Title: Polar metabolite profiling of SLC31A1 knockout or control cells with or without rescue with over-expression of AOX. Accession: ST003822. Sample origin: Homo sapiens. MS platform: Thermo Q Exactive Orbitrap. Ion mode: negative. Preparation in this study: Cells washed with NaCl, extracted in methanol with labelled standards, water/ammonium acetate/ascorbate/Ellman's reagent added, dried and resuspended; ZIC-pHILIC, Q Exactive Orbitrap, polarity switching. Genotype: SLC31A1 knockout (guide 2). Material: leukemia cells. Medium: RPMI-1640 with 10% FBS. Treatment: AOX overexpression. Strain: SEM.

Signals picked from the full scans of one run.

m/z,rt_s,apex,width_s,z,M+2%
570.999,529,3.9e5,4,-,-
456.087,529,3.5e5,15,-,-
72.993,529,3.4e5,10,-,-
337.059,529,3.0e5,4,-,-
392.065,529,2.8e5,3,-,-
408.006,529,2.6e5,4,-,-
152.989,530,6.2e5,42,-,-
619.100,530,4.1e5,13,-,-
246.024,530,3.4e5,4,-,-
313.079,530,3.4e5,4,-,-
371.020,530,2.4e5,4,-,-
347.061,531,6.5e5,9,-,-
440.105,531,6.1e5,6,-,-
467.107,531,5.3e5,6,-,-
345.083,531,3.4e5,4,-,-
309.082,531,2.7e5,4,-,-
307.049,531,2.6e5,4,-,-
157.014,533,8.6e5,27,-,-
272.089,533,7.7e5,15,-,-
257.981,533,6.5e5,7,-,-
350.049,533,3.9e5,7,-,-
351.021,534,1.6e5,19,-,-
351.103,534,1.6e5,21,-,-
524.095,534,1.3e5,12,-,-
131.035,534,1.3e6,28,-,-
175.315,534,9.2e5,15,-,-
264.073,534,8.1e5,12,-,-
73.029,534,7.8e5,24,-,-
375.003,534,7.3e5,19,-,-
471.071,534,4.5e5,9,-,-
334.077,534,4.5e5,68,-,-
337.042,534,3.7e5,4,-,-
234.992,534,3.5e5,4,-,-
361.078,534,3.3e5,4,-,-
342.077,534,3.1e5,4,-,-
439.073,534,3.0e5,4,-,-
354.065,534,2.8e5,4,-,-
544.070,536,1.1e5,13,1,-
339.960,536,8.2e4,25,-,-
335.043,536,1.1e6,4,-,-
208.986,536,1.1e6,16,-,-
523.092,536,8.1e5,9,-,-
347.044,536,7.5e5,4,-,-
363.038,536,3.4e5,6,-,-
535.074,536,3.2e5,6,-,-
262.065,536,3.2e5,4,-,-
349.079,536,3.0e5,4,-,-
336.066,536,2.9e5,4,-,-
549.059,536,2.8e5,24,-,-
392.052,536,2.7e5,4,-,-
436.025,536,2.6e5,6,-,-
139.004,537,4.2e5,28,-,-
140.983,537,3.9e5,7,-,-
308.981,537,3.1e5,4,-,-
451.072,537,2.9e5,4,-,-
499.095,537,2.7e5,4,-,-
507.080,539,4.3e5,25,-,-
76.970,539,4.2e5,25,-,-
290.088,539,2.4e5,4,-,-
479.085,539,2.3e5,6,-,-
423.079,540,6.5e5,15,1,-
371.084,540,3.9e5,9,-,-
337.077,540,3.3e5,12,-,-
469.083,540,2.2e5,4,-,-
838.141,542,9.1e5,10,-,-
165.067,542,5.2e5,16,-,-
332.076,542,5.2e5,65,-,-
301.057,542,3.2e5,17,-,-
377.073,542,2.8e5,9,-,-
662.104,543,3.8e5,13,1,-
175.053,543,8.3e5,12,-,-
166.044,543,3.7e5,10,-,-
176.090,543,3.4e5,7,-,-
290.088,543,1.6e5,4,-,-
352.016,543,1.5e5,4,-,-
345.058,545,1.6e6,21,-,-
182.010,545,1.4e6,22,-,-
131.046,545,1.4e6,12,-,-
410.103,545,9.0e5,36,-,-
161.009,545,8.0e5,46,-,-
261.073,545,6.8e5,7,-,-
540.053,545,3.9e5,7,-,-
130.015,545,3.2e5,9,-,-
145.051,545,2.8e5,22,-,-
223.046,545,2.8e5,4,-,-
379.069,545,2.7e5,15,-,-
98.025,545,2.4e5,6,-,-
395.084,545,2.3e5,27,-,-
381.105,545,2.1e5,4,-,-
427.075,545,1.8e5,4,-,-
396.087,545,1.7e5,4,-,-
347.025,545,1.5e5,3,-,-
408.008,546,8.1e4,12,-,-
229.977,546,1.1e6,12,-,-
175.040,546,1.0e6,12,-,-
573.032,546,6.0e5,13,1,8
396.999,546,4.8e5,12,1,-
441.089,546,4.2e5,24,1,-
193.035,546,4.0e5,9,-,-
291.072,546,3.6e5,6,-,-
211.025,546,3.2e5,12,-,-
327.048,546,2.9e5,9,-,-
274.057,546,2.3e5,7,-,-
276.987,546,2.0e5,4,-,-
281.052,546,2.0e5,7,-,-
307.068,546,1.9e5,12,-,-
437.021,546,1.9e5,13,-,-
295.885,546,1.7e5,4,-,-
457.085,546,1.5e5,4,-,-
379.089,548,7.6e5,24,1,-
188.056,548,6.7e5,10,-,-
309.019,548,6.1e5,9,1,-
169.015,548,4.7e5,27,-,-
178.992,548,4.0e5,84,-,-
381.068,548,3.6e5,6,-,-
319.067,548,2.0e5,4,-,-
389.035,548,1.9e5,18,-,-
337.090,548,1.7e5,6,-,-
378.074,548,1.7e5,4,-,-
506.085,548,1.7e5,13,-,-
259.985,548,1.5e5,4,-,-
310.078,548,1.3e5,4,-,-
407.012,549,4.1e5,9,-,-
291.036,549,3.9e5,15,1,-
333.068,549,2.5e5,19,-,-
408.060,549,2.0e5,15,-,-
575.109,549,7.8e4,22,-,-
368.056,549,1.5e6,39,1,-
393.049,549,1.0e6,19,1,-
88.004,549,6.1e5,28,-,-
449.075,549,4.1e5,9,-,-
231.051,549,3.2e5,24,-,-
349.042,549,2.8e5,30,-,-
392.053,549,2.7e5,24,-,-
143.108,549,2.7e5,7,-,-
458.040,549,1.6e5,27,-,-
481.084,549,1.5e5,22,-,-
431.096,549,1.5e5,16,-,-
276.072,549,1.4e5,4,-,-
496.094,549,1.4e5,4,-,-
397.111,549,1.3e5,4,-,-
243.051,549,1.2e5,4,-,-
465.068,549,1.2e5,4,-,-
197.007,551,5.6e5,27,-,-
287.041,551,5.3e5,13,1,-
395.064,551,2.7e5,16,1,-
248.973,551,2.5e5,4,-,-
241.217,551,1.4e5,4,-,-
427.109,551,1.4e5,3,-,-
317.052,551,1.3e5,4,-,-
233.067,551,1.1e5,6,-,-
255.063,552,1.2e5,10,-,-
461.075,552,1.3e6,24,1,3
278.060,552,1.2e6,34,-,-
292.067,552,7.2e5,18,1,-
121.030,552,6.5e5,354,-,-
295.068,552,5.8e5,19,1,-
221.030,552,5.0e5,7,-,-
460.078,552,4.4e5,22,-,-
279.939,552,3.7e5,9,-,-
187.025,552,3.7e5,19,-,-
265.020,552,3.2e5,8,-,-
148.994,552,2.7e5,82,-,-
137.024,552,2.5e5,90,-,-
433.063,552,2.1e5,6,-,-
351.093,552,1.8e5,21,-,-
508.083,552,1.6e5,7,-,-
350.063,552,1.5e5,4,-,-
232.046,552,1.4e5,6,-,-
231.062,552,1.4e5,4,-,-
279.072,552,1.3e5,7,-,-
301.043,552,1.3e5,6,-,-
459.059,552,1.2e5,4,-,-
365.074,552,1.1e5,4,-,-
294.055,552,1.1e5,4,-,-
393.094,552,9.8e4,16,-,-
682.134,553,8.2e4,13,1,-
337.042,554,5.2e5,19,-,-
165.020,554,5.0e5,532,-,-
235.046,554,4.7e5,11,1,-
405.068,554,3.5e5,30,-,-
189.004,554,3.0e5,10,-,-
319.079,554,2.8e5,33,-,-
469.083,554,2.1e5,4,-,-
468.100,554,2.0e5,19,-,-
365.054,554,1.9e5,9,-,-
427.074,554,1.8e5,6,-,-
123.057,554,1.8e5,6,-,-
285.025,554,1.5e5,7,-,-
417.067,554,1.4e5,7,-,-
403.090,554,1.4e5,4,-,-
271.046,554,1.2e5,6,-,-
261.025,554,1.1e5,4,-,-
366.041,554,1.1e5,6,-,-
354.065,554,9.5e4,4,-,-
230.068,554,9.0e4,6,-,-
331.032,555,2.6e5,13,1,-
360.026,555,1.1e5,15,-,-
425.094,555,4.2e5,28,-,-
251.041,555,4.0e5,23,-,-
